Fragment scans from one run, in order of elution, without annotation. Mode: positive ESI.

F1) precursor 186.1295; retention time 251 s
(163.114 : 1.00);(145.103 : 0.48);(181.124 : 0.40);(186.130 : 0.21);(146.103 : 0.13);(164.117 : 0.13);(93.035 : 0.11);(127.089 : 0.10);(75.026 : 0.10);(143.957 : 0.09);(128.093 : 0.08);(115.015 : 0.07);(172.079 : 0.07);(127.975 : 0.07)

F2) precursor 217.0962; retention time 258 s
(136.084 : 1.00);(133.926 : 0.81);(189.184 : 0.55);(146.075 : 0.51);(157.017 : 0.40);(116.002 : 0.38)

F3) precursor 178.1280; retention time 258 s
(119.046 : 1.00);(131.023 : 0.47);(136.929 : 0.46);(128.948 : 0.36);(154.943 : 0.36);(160.088 : 0.33);(117.068 : 0.32);(134.017 : 0.32);(135.068 : 0.27);(145.065 : 0.22);(85.027 : 0.21)

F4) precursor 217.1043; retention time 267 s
(217.104 : 1.00);(131.012 : 0.11);(198.075 : 0.11);(212.952 : 0.09);(81.066 : 0.06);(177.016 : 0.06);(86.951 : 0.05)

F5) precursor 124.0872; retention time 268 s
(124.084 : 1.00);(113.965 : 0.13);(84.959 : 0.10);(102.943 : 0.05)

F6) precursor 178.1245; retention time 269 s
(178.121 : 1.00);(119.048 : 0.29);(158.932 : 0.10);(91.048 : 0.06);(140.995 : 0.06);(117.007 : 0.06);(164.015 : 0.06);(98.986 : 0.05)

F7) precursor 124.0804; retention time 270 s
(124.084 : 1.00);(113.032 : 0.05);(113.957 : 0.04);(100.941 : 0.03)

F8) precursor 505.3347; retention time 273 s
(505.334 : 1.00);(206.047 : 0.02);(423.135 : 0.02);(173.956 : 0.02);(294.920 : 0.02);(432.341 : 0.02);(478.977 : 0.02);(459.793 : 0.02);(223.090 : 0.01);(178.122 : 0.01);(294.177 : 0.01);(354.068 : 0.01);(200.989 : 0.01);(208.011 : 0.01)

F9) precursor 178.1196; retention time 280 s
(178.123 : 1.00);(119.051 : 0.15);(91.051 : 0.15);(159.009 : 0.09);(105.032 : 0.08);(140.995 : 0.07);(154.940 : 0.06);(120.050 : 0.05)

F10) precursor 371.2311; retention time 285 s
(371.236 : 1.00);(348.995 : 0.16);(225.938 : 0.13);(244.838 : 0.10);(174.918 : 0.10);(223.029 : 0.09);(338.997 : 0.09);(249.004 : 0.09);(140.987 : 0.08);(297.170 : 0.08);(133.087 : 0.08);(227.145 : 0.08);(229.959 : 0.08);(147.121 : 0.07)

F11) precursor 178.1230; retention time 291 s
(178.120 : 1.00);(119.047 : 0.26);(172.994 : 0.08);(132.005 : 0.07);(136.932 : 0.07);(158.995 : 0.06);(91.054 : 0.06);(142.019 : 0.06);(74.927 : 0.05)

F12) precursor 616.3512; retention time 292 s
(245.933 : 1.00);(269.935 : 0.82);(331.952 : 0.65);(475.992 : 0.62);(287.949 : 0.60);(267.941 : 0.54);(329.952 : 0.48);(311.948 : 0.47);(212.913 : 0.46);(243.939 : 0.45);(246.920 : 0.44);(353.967 : 0.43);(228.903 : 0.42);(455.988 : 0.42)

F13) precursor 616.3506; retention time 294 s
(331.950 : 1.00);(558.014 : 0.94);(245.935 : 0.89);(287.943 : 0.78);(477.991 : 0.62);(393.965 : 0.57);(286.068 : 0.54);(210.919 : 0.47);(227.924 : 0.45);(289.943 : 0.45);(413.973 : 0.45);(540.002 : 0.40);(225.933 : 0.35);(268.922 : 0.34)

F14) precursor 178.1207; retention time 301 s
(178.122 : 1.00);(119.048 : 0.14);(151.110 : 0.10);(166.910 : 0.09);(92.053 : 0.09);(79.021 : 0.08);(155.970 : 0.08);(91.040 : 0.07);(152.024 : 0.06);(94.935 : 0.05);(97.991 : 0.05)

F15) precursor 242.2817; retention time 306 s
(242.283 : 1.00);(226.184 : 0.13);(201.994 : 0.10);(124.084 : 0.08);(97.991 : 0.08);(160.962 : 0.07);(121.066 : 0.07);(223.131 : 0.07);(201.947 : 0.06);(201.978 : 0.05)

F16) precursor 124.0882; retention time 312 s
(124.086 : 1.00);(107.049 : 0.05)

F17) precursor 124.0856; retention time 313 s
(124.085 : 1.00);(90.946 : 0.06);(119.000 : 0.05);(83.057 : 0.04);(105.034 : 0.04);(113.961 : 0.03);(79.051 : 0.03)

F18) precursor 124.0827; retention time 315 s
(124.084 : 1.00);(79.057 : 0.09);(99.945 : 0.05);(80.048 : 0.04)

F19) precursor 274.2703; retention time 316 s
(274.274 : 1.00);(257.255 : 0.11);(106.085 : 0.07);(129.062 : 0.07);(253.038 : 0.06);(128.139 : 0.05);(145.011 : 0.05)

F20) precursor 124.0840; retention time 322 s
(124.086 : 1.00);(113.964 : 0.14);(90.945 : 0.07)

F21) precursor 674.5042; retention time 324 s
(674.509 : 1.00);(657.492 : 0.44);(233.174 : 0.31);(502.961 : 0.22);(116.966 : 0.20);(291.209 : 0.19);(302.919 : 0.19);(321.202 : 0.19);(486.002 : 0.17);(175.128 : 0.16);(402.187 : 0.16);(453.018 : 0.16);(625.060 : 0.16);(206.948 : 0.16)

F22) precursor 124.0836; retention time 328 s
(124.085 : 1.00);(115.941 : 0.10);(116.971 : 0.10);(100.943 : 0.08);(99.947 : 0.07);(84.043 : 0.07);(84.078 : 0.06)

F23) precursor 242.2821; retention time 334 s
(242.284 : 1.00);(211.120 : 0.09);(224.173 : 0.08);(168.839 : 0.07);(85.097 : 0.06);(234.135 : 0.06);(199.083 : 0.05);(187.118 : 0.05)

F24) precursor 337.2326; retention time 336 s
(337.235 : 1.00);(263.167 : 0.07);(335.141 : 0.06);(299.899 : 0.05);(233.962 : 0.05);(208.137 : 0.05);(202.875 : 0.04);(211.040 : 0.04);(213.117 : 0.04);(109.025 : 0.03);(191.105 : 0.03);(223.201 : 0.03);(319.068 : 0.03);(236.919 : 0.03)

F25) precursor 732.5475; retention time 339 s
(732.553 : 1.00);(237.163 : 0.58);(636.891 : 0.50);(367.175 : 0.45);(691.039 : 0.45);(203.023 : 0.42);(569.000 : 0.42);(411.204 : 0.40);(439.694 : 0.39);(643.105 : 0.35);(730.135 : 0.35);(291.211 : 0.34);(415.180 : 0.34);(616.055 : 0.34)

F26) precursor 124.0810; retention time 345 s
(99.946 : 1.00)

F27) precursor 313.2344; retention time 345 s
(313.234 : 1.00);(226.902 : 0.12);(210.120 : 0.11);(141.050 : 0.11);(267.225 : 0.11);(280.250 : 0.10);(113.128 : 0.10);(279.238 : 0.10);(252.953 : 0.10);(265.115 : 0.10);(158.993 : 0.09);(86.096 : 0.08);(215.274 : 0.08);(179.105 : 0.08)

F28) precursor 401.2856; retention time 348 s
(401.287 : 1.00);(384.426 : 0.12);(377.997 : 0.11);(356.987 : 0.11);(371.751 : 0.11);(173.980 : 0.10);(367.002 : 0.09);(311.161 : 0.09);(237.211 : 0.08);(367.988 : 0.08);(399.246 : 0.08);(287.949 : 0.08);(128.067 : 0.08);(300.738 : 0.07)

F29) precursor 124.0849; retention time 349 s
(124.085 : 1.00);(113.964 : 0.05);(79.053 : 0.04);(90.947 : 0.03)

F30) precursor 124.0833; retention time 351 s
(124.085 : 1.00);(119.021 : 0.05);(84.053 : 0.04)

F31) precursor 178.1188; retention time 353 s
(178.121 : 1.00);(119.047 : 0.15);(154.036 : 0.11);(138.104 : 0.10);(91.056 : 0.10);(132.956 : 0.07);(135.927 : 0.05);(161.075 : 0.05);(154.943 : 0.05);(105.068 : 0.04)

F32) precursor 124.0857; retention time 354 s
(124.085 : 1.00);(124.036 : 0.15);(123.089 : 0.13);(123.051 : 0.05)

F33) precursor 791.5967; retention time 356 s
(117.090 : 1.00);(168.035 : 0.82);(227.117 : 0.80);(774.555 : 0.72);(157.120 : 0.56);(176.135 : 0.54);(787.911 : 0.54);(351.269 : 0.48);(773.540 : 0.48);(479.248 : 0.46);(750.049 : 0.46);(415.897 : 0.44);(588.999 : 0.44);(542.953 : 0.40)

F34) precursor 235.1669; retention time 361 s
(235.163 : 1.00);(106.918 : 0.10);(207.057 : 0.08);(192.950 : 0.06);(148.083 : 0.06);(179.106 : 0.05);(188.082 : 0.05);(152.053 : 0.05)

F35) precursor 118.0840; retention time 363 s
(118.084 : 1.00);(91.053 : 0.05)

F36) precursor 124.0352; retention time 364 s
(124.039 : 1.00);(84.054 : 0.97);(90.948 : 0.62);(99.944 : 0.53)

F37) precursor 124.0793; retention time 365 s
(113.963 : 1.00);(82.941 : 0.67);(83.058 : 0.58);(117.944 : 0.44)

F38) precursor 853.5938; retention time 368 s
(853.586 : 1.00);(851.616 : 0.05);(185.043 : 0.05);(254.826 : 0.05);(849.635 : 0.05);(780.898 : 0.05);(547.123 : 0.04);(165.010 : 0.04);(849.500 : 0.04);(813.997 : 0.04);(850.637 : 0.04);(324.168 : 0.04);(335.139 : 0.03);(117.088 : 0.03)

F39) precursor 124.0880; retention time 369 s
(124.085 : 1.00);(113.962 : 0.09);(83.058 : 0.07);(90.945 : 0.05)

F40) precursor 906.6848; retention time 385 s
(340.300 : 1.00);(99.079 : 0.64);(336.951 : 0.60);(369.187 : 0.60);(311.286 : 0.55);(718.316 : 0.55);(792.239 : 0.53);(874.141 : 0.53);(284.259 : 0.47);(889.632 : 0.47);(283.255 : 0.45);(313.273 : 0.45);(372.190 : 0.45);(565.120 : 0.45)

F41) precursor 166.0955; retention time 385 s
(166.096 : 1.00);(124.084 : 0.44);(108.006 : 0.12);(125.077 : 0.10);(148.099 : 0.09);(83.059 : 0.06);(84.960 : 0.05);(89.054 : 0.05);(120.079 : 0.05);(124.053 : 0.05);(133.064 : 0.05)

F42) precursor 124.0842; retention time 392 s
(124.086 : 1.00);(105.030 : 0.03)

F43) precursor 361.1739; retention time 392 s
(361.172 : 1.00);(341.243 : 0.11);(125.029 : 0.08);(133.023 : 0.08);(243.174 : 0.07);(85.064 : 0.07);(323.261 : 0.07);(324.232 : 0.07);(330.255 : 0.07);(343.132 : 0.07);(350.021 : 0.07);(323.227 : 0.06);(359.363 : 0.06);(302.182 : 0.05)

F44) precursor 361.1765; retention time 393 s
(361.177 : 1.00);(327.265 : 0.14);(110.069 : 0.11);(318.942 : 0.10);(340.783 : 0.10);(344.246 : 0.10);(125.028 : 0.09);(199.032 : 0.09);(96.089 : 0.08);(149.044 : 0.08);(248.238 : 0.08);(101.058 : 0.08);(177.158 : 0.07);(200.074 : 0.07)

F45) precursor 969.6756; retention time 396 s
(969.671 : 1.00);(966.737 : 0.15);(325.116 : 0.07);(967.447 : 0.06);(691.016 : 0.06);(751.053 : 0.06);(377.228 : 0.05);(341.264 : 0.05);(935.534 : 0.05);(231.158 : 0.05);(505.257 : 0.04);(670.818 : 0.04);(925.793 : 0.04);(263.868 : 0.04)

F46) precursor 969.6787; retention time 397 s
(969.671 : 1.00);(966.714 : 0.10);(208.995 : 0.06);(441.953 : 0.06);(311.290 : 0.06);(967.134 : 0.06);(729.712 : 0.05);(897.825 : 0.05);(524.995 : 0.05);(809.000 : 0.05);(907.062 : 0.05);(926.017 : 0.05);(121.096 : 0.05);(387.225 : 0.05)

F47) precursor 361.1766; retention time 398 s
(361.177 : 1.00);(359.264 : 0.19);(341.247 : 0.11);(118.996 : 0.05);(128.948 : 0.05);(269.238 : 0.05);(224.981 : 0.05);(327.277 : 0.05);(318.098 : 0.04);(90.973 : 0.04);(309.143 : 0.04);(346.281 : 0.04);(259.172 : 0.04);(359.228 : 0.03)

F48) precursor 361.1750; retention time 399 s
(361.175 : 1.00);(359.262 : 0.17);(341.250 : 0.14);(327.276 : 0.14);(109.098 : 0.13);(141.093 : 0.12);(261.148 : 0.10);(133.031 : 0.08);(357.380 : 0.06);(167.031 : 0.06);(305.244 : 0.06);(251.234 : 0.06);(342.254 : 0.06);(255.175 : 0.05)

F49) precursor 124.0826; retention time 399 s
(124.086 : 1.00);(113.965 : 0.07);(120.980 : 0.06)

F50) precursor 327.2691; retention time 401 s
(327.270 : 1.00);(77.004 : 0.17);(309.252 : 0.12);(310.311 : 0.11);(240.964 : 0.10);(325.273 : 0.10);(281.239 : 0.10);(81.068 : 0.09);(95.017 : 0.09);(210.902 : 0.07);(260.086 : 0.07);(113.020 : 0.07);(190.955 : 0.06);(267.166 : 0.06)

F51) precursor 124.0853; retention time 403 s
(124.084 : 1.00);(95.904 : 0.05);(100.943 : 0.03);(109.036 : 0.03)

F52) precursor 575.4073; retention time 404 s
(575.414 : 1.00);(233.045 : 0.15);(80.946 : 0.11);(573.172 : 0.09);(230.150 : 0.08);(573.433 : 0.08);(275.997 : 0.07);(501.140 : 0.07);(349.268 : 0.06);(194.001 : 0.06);(174.995 : 0.05)

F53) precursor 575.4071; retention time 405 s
(575.414 : 1.00);(227.953 : 0.09);(555.459 : 0.08);(573.361 : 0.08);(191.109 : 0.07);(492.815 : 0.07);(479.328 : 0.07);(462.897 : 0.06);(319.954 : 0.06);(571.498 : 0.06);(430.988 : 0.06);(539.796 : 0.06);(572.467 : 0.05);(304.808 : 0.05)

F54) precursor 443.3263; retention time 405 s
(85.097 : 1.00);(217.152 : 0.91);(257.151 : 0.84);(203.042 : 0.75);(259.224 : 0.75);(263.157 : 0.75);(380.833 : 0.72);(206.000 : 0.56);(361.120 : 0.53);(115.956 : 0.50)

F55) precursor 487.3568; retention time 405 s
(487.359 : 1.00);(273.234 : 0.12);(117.089 : 0.11);(131.083 : 0.10);(360.185 : 0.10);(462.026 : 0.10);(409.128 : 0.09);(315.195 : 0.08);(399.107 : 0.08);(344.045 : 0.07);(386.377 : 0.07);(175.029 : 0.07);(426.400 : 0.07);(215.141 : 0.06)

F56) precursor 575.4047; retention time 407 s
(573.363 : 1.00);(541.365 : 0.93);(131.050 : 0.80);(114.953 : 0.77);(213.151 : 0.77);(414.923 : 0.75);(134.093 : 0.70);(555.443 : 0.68);(144.101 : 0.60);(243.288 : 0.60);(496.367 : 0.60);(335.242 : 0.58);(459.293 : 0.58);(337.172 : 0.42)

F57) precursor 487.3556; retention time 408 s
(487.357 : 1.00);(474.336 : 0.05);(99.042 : 0.04);(428.102 : 0.04);(385.145 : 0.04);(222.139 : 0.03);(248.022 : 0.03);(132.026 : 0.03);(210.986 : 0.03);(142.948 : 0.03);(370.279 : 0.03);(147.117 : 0.03);(227.140 : 0.03);(485.304 : 0.03)

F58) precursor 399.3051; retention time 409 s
(399.307 : 1.00);(216.933 : 0.06);(347.034 : 0.04);(245.149 : 0.04);(340.059 : 0.04);(198.863 : 0.04);(278.055 : 0.03);(115.955 : 0.03);(234.927 : 0.03);(249.102 : 0.03);(372.182 : 0.03);(207.856 : 0.03);(233.024 : 0.03);(397.385 : 0.03)

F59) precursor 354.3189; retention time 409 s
(313.288 : 1.00);(354.320 : 0.88);(331.291 : 0.79);(131.087 : 0.31);(114.132 : 0.25);(75.023 : 0.24);(140.147 : 0.24);(113.075 : 0.24);(89.038 : 0.22);(126.998 : 0.22);(338.147 : 0.22);(211.037 : 0.20);(99.059 : 0.19);(241.129 : 0.19)

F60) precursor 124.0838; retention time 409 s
(124.086 : 1.00);(107.058 : 0.05);(108.041 : 0.02)

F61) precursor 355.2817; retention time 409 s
(355.278 : 1.00);(331.302 : 0.35);(332.312 : 0.08);(313.292 : 0.08);(295.282 : 0.05);(171.123 : 0.05);(78.005 : 0.04);(288.081 : 0.03);(113.080 : 0.03);(169.138 : 0.03);(89.040 : 0.03);(121.069 : 0.03);(281.253 : 0.02);(101.042 : 0.02)

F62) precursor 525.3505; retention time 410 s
(525.353 : 1.00);(509.401 : 0.17);(186.120 : 0.16);(477.133 : 0.14);(85.098 : 0.09);(523.349 : 0.09);(157.098 : 0.08);(294.948 : 0.08);(133.084 : 0.08);(111.111 : 0.07);(170.971 : 0.07);(184.209 : 0.07);(196.867 : 0.07);(283.181 : 0.07)

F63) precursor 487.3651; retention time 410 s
(487.360 : 1.00);(445.323 : 0.08);(207.109 : 0.08);(485.425 : 0.06);(166.095 : 0.06);(371.284 : 0.06);(344.223 : 0.05);(313.276 : 0.05);(422.980 : 0.04)

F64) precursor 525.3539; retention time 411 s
(525.355 : 1.00);(133.085 : 0.19);(327.201 : 0.18);(186.123 : 0.15);(117.094 : 0.15);(233.178 : 0.09);(142.948 : 0.07);(292.218 : 0.07);(135.115 : 0.07);(184.886 : 0.07);(335.946 : 0.07);(508.356 : 0.06);(81.031 : 0.06);(118.088 : 0.06)

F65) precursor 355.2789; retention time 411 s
(355.282 : 1.00);(331.304 : 0.13);(332.306 : 0.08);(314.298 : 0.06);(333.300 : 0.05);(118.072 : 0.04);(329.286 : 0.04);(353.290 : 0.03);(143.064 : 0.03);(75.023 : 0.03);(132.099 : 0.03);(316.305 : 0.03);(209.087 : 0.03);(95.014 : 0.03)

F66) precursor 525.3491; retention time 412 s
(525.356 : 1.00);(463.265 : 0.10);(336.738 : 0.09);(328.196 : 0.09);(152.009 : 0.08);(242.286 : 0.08);(215.141 : 0.08);(139.070 : 0.07);(521.328 : 0.07);(186.908 : 0.07);(90.062 : 0.06);(510.371 : 0.06);(311.291 : 0.05);(354.205 : 0.05)

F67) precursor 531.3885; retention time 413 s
(531.391 : 1.00);(337.103 : 0.10);(343.218 : 0.08);(392.854 : 0.08);(327.209 : 0.07);(347.819 : 0.06);(319.165 : 0.06);(497.156 : 0.06);(204.932 : 0.05);(232.213 : 0.05);(254.828 : 0.05);(436.814 : 0.05);(371.076 : 0.05);(396.165 : 0.05)

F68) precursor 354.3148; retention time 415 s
(331.302 : 1.00);(314.293 : 0.31);(313.287 : 0.29);(332.308 : 0.18);(93.041 : 0.18);(99.064 : 0.18);(87.023 : 0.15);(77.003 : 0.14);(111.114 : 0.14);(295.282 : 0.14);(325.100 : 0.14);(350.322 : 0.14);(290.236 : 0.13);(189.113 : 0.11)

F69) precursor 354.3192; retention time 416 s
(331.301 : 1.00);(354.320 : 0.57);(313.284 : 0.37);(332.312 : 0.24);(307.902 : 0.20);(314.284 : 0.18);(195.109 : 0.16);(285.230 : 0.15);(147.015 : 0.14);(199.148 : 0.14);(123.113 : 0.13);(75.023 : 0.12);(93.035 : 0.12);(129.067 : 0.12)

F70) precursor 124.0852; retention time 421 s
(124.086 : 1.00);(97.074 : 0.04);(99.946 : 0.04)

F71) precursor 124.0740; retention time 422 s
(83.057 : 1.00);(82.064 : 0.77)

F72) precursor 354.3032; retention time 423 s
(331.303 : 1.00);(313.287 : 0.51);(354.309 : 0.38);(89.041 : 0.34);(77.003 : 0.28);(332.301 : 0.24);(349.308 : 0.21);(137.129 : 0.18);(336.302 : 0.17);(173.088 : 0.16);(230.137 : 0.14);(95.015 : 0.13);(295.280 : 0.13);(333.307 : 0.13)

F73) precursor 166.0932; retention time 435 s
(124.086 : 1.00);(125.080 : 0.21);(107.055 : 0.19);(123.074 : 0.16);(124.065 : 0.14)

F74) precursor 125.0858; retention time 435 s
(109.074 : 1.00);(83.058 : 0.73)

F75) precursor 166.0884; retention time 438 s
(124.087 : 1.00);(148.083 : 0.11);(83.053 : 0.11);(125.079 : 0.08);(133.970 : 0.08)

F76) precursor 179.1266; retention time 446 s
(179.127 : 1.00);(91.052 : 0.49);(92.040 : 0.26);(163.092 : 0.25);(119.046 : 0.23);(123.094 : 0.19)

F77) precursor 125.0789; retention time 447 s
(125.079 : 1.00);(84.053 : 0.10)

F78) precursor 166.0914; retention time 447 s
(124.087 : 1.00);(166.095 : 0.76);(125.081 : 0.11);(84.052 : 0.09);(138.100 : 0.08)

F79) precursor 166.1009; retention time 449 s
(124.085 : 1.00);(148.083 : 0.12);(125.083 : 0.11);(84.042 : 0.10)

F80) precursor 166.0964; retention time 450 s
(166.097 : 1.00);(124.084 : 0.59);(83.062 : 0.13);(125.069 : 0.13);(84.043 : 0.05);(148.087 : 0.04)

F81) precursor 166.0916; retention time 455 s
(166.094 : 1.00);(124.086 : 0.30);(148.083 : 0.08);(125.087 : 0.06);(149.042 : 0.04);(81.048 : 0.04);(125.066 : 0.04);(142.966 : 0.03);(149.072 : 0.03)

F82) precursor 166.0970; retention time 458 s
(166.095 : 1.00);(124.085 : 0.74);(148.084 : 0.10);(142.972 : 0.07);(83.057 : 0.05);(149.073 : 0.05);(125.067 : 0.05)

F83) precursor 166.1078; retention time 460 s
(124.085 : 1.00);(125.092 : 0.20);(148.084 : 0.10);(142.964 : 0.07);(123.088 : 0.07);(137.105 : 0.07);(125.068 : 0.05)

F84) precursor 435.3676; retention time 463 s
(98.982 : 1.00);(267.167 : 0.14);(378.189 : 0.05);(185.013 : 0.05);(433.367 : 0.05);(391.930 : 0.04);(267.033 : 0.03)

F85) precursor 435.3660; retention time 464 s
(98.983 : 1.00);(267.167 : 0.12);(433.291 : 0.12);(118.998 : 0.08);(113.123 : 0.07);(126.137 : 0.06);(167.092 : 0.06);(99.986 : 0.05);(239.150 : 0.05);(193.042 : 0.05);(178.993 : 0.04);(217.996 : 0.04);(433.412 : 0.04)

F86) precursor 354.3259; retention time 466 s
(331.300 : 1.00);(117.072 : 0.13);(333.305 : 0.11);(97.103 : 0.11);(131.083 : 0.11);(313.284 : 0.11);(349.312 : 0.10);(115.060 : 0.09);(147.085 : 0.09);(332.303 : 0.09);(121.069 : 0.09);(93.036 : 0.07);(118.085 : 0.07);(132.091 : 0.07)

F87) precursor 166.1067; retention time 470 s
(124.085 : 1.00);(106.873 : 0.08);(125.071 : 0.06);(125.088 : 0.06);(122.079 : 0.06);(149.082 : 0.06);(112.080 : 0.05)

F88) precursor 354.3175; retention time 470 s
(331.299 : 1.00);(354.320 : 0.31);(99.060 : 0.11);(313.287 : 0.10);(332.303 : 0.10);(349.324 : 0.09);(147.083 : 0.09);(95.015 : 0.07);(333.307 : 0.07);(120.855 : 0.06);(131.095 : 0.06);(334.752 : 0.06);(284.304 : 0.05);(215.082 : 0.05)

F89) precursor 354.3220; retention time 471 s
(331.301 : 1.00);(354.320 : 0.57);(332.307 : 0.49);(113.077 : 0.36);(313.288 : 0.32);(99.060 : 0.31);(295.279 : 0.21);(117.076 : 0.19);(333.298 : 0.16);(161.110 : 0.13);(103.057 : 0.13);(314.284 : 0.13);(352.224 : 0.11);(83.087 : 0.11)

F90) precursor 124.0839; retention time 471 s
(124.085 : 1.00);(104.892 : 0.02);(83.060 : 0.01);(106.954 : 0.01)

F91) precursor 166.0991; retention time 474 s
(124.085 : 1.00);(84.042 : 0.13);(125.069 : 0.13);(97.039 : 0.09);(148.088 : 0.09);(125.085 : 0.08);(138.051 : 0.06);(82.063 : 0.06);(123.062 : 0.05)

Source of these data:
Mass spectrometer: maXis
Study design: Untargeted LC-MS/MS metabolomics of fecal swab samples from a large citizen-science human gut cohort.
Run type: blank
Project: AmericanGut3K dataset
Tags: Fecal
MassIVE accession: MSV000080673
